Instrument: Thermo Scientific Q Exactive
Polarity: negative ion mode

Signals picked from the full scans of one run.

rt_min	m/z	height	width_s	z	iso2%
1.04	118.918	1.2e6	2	-	-
1.07	160.935	2.5e6	5	-	-
1.07	159.939	7.1e5	5	-	-
1.07	99.926	4.2e5	5	-	-
1.09	158.939	1.3e6	6	-	-
1.11	116.929	2.4e6	8	-	-
1.11	105.989	1.1e6	6	-	-
1.11	91.022	7.2e5	2	-	-
1.12	489.277	1.9e6	4	1	-
1.12	698.286	7.0e5	4	1	-
1.13	165.041	1.7e7	6	1	7
1.13	149.009	2.9e6	6	1	7
1.13	695.312	2.0e6	6	1	12
1.13	166.040	1.6e6	6	1	-
1.13	225.062	7.8e5	6	-	-
1.13	387.097	5.9e5	6	1	32
1.13	457.226	5.8e5	3	1	-
1.13	445.353	5.0e5	7	1	-
1.13	150.009	3.6e5	7	-	-
1.14	417.322	1.2e8	7	1	3
1.14	473.282	4.9e6	4	1	4
1.14	420.297	1.4e6	7	1	-
1.14	429.195	1.1e6	3	1	-
1.14	146.966	1.1e6	6	-	-
1.14	723.595	5.5e5	7	1	17
1.14	521.082	4.3e5	6	1	27
1.14	388.156	4.2e5	8	1	-
1.15	389.536	2.1e6	2	1	-
1.15	393.278	1.6e6	7	1	28
1.15	403.306	1.4e6	7	-	-
1.15	417.593	9.2e5	3	1	-
1.15	437.240	8.3e5	12	1	-
1.15	421.227	6.2e5	4	1	-
1.15	433.066	5.2e5	7	1	-
1.15	461.348	5.2e5	6	1	-
1.15	415.306	5.1e5	6	1	-
1.16	389.291	2.7e8	6	1	3
1.16	313.079	1.2e7	7	1	13
1.16	695.563	3.6e6	6	1	10
1.16	365.246	2.9e6	8	1	35
1.16	314.078	2.1e6	6	1	12
1.16	91.022	1.8e6	4	-	-
1.16	447.064	1.7e6	6	1	23
1.16	392.265	1.2e6	6	1	-
1.16	431.301	1.1e6	6	1	-
1.16	339.200	1.1e6	4	1	4
1.16	121.031	9.6e5	39	-	-
1.16	694.567	9.5e5	6	-	-
1.16	371.066	7.7e5	6	1	19
1.16	491.359	6.1e5	6	1	-
1.16	233.155	4.0e5	10	-	-
1.16	250.145	3.7e5	7	-	-
1.17	667.532	6.1e6	5	1	9
1.17	325.184	2.0e6	6	1	-
1.17	389.540	1.9e6	4	1	-
1.17	666.536	1.4e6	6	-	-
1.17	265.148	1.1e6	5	1	-
1.17	93.001	9.9e5	5	-	-
1.17	225.008	7.3e5	15	-	-
1.17	417.598	7.2e5	5	1	-
1.17	374.045	4.8e5	6	-	-
1.17	298.047	4.3e5	7	-	-
1.17	415.288	3.7e5	6	-	-
1.18	239.060	1.9e7	8	1	10
1.18	223.028	8.6e6	8	-	-
1.18	311.169	2.3e6	5	1	7
1.18	389.047	2.0e6	3	1	-
1.18	433.317	1.7e6	6	1	-
1.18	375.275	1.7e6	6	1	-
1.18	361.260	1.5e6	5	1	-
1.18	417.051	7.9e5	3	1	-
1.18	404.309	3.8e5	6	-	-
1.18	864.575	3.6e5	5	1	-
1.19	240.059	2.7e6	8	-	-
1.19	291.200	2.1e6	3	1	-
1.19	463.327	2.0e6	5	1	-
1.19	840.576	1.2e6	5	1	18
1.19	142.020	1.2e6	2	-	-
1.19	403.270	1.0e6	5	1	-
1.19	297.153	1.0e6	5	1	-
1.19	359.048	9.6e5	6	1	17
1.19	225.025	7.9e5	8	-	-
1.19	305.216	6.5e5	5	-	-
1.19	816.576	4.5e5	4	1	-
1.19	375.042	4.2e5	6	-	-
1.19	868.607	3.8e5	4	-	-
1.20	434.266	3.6e6	7	1	-
1.20	374.245	3.5e6	8	1	-
1.20	473.218	2.8e6	6	1	5
1.20	373.045	2.4e6	6	-	-
1.20	297.047	2.0e6	7	1	14
1.20	389.042	1.5e6	4	1	-
1.20	224.028	1.3e6	8	-	-
1.20	315.137	1.1e6	3	1	-
1.20	361.187	6.4e5	7	1	-
1.20	417.046	5.8e5	7	1	-
1.20	445.199	4.4e5	3	-	-
1.21	411.068	2.1e7	4	1	30
1.21	613.541	6.0e6	3	1	9
1.21	277.184	4.0e6	3	1	5
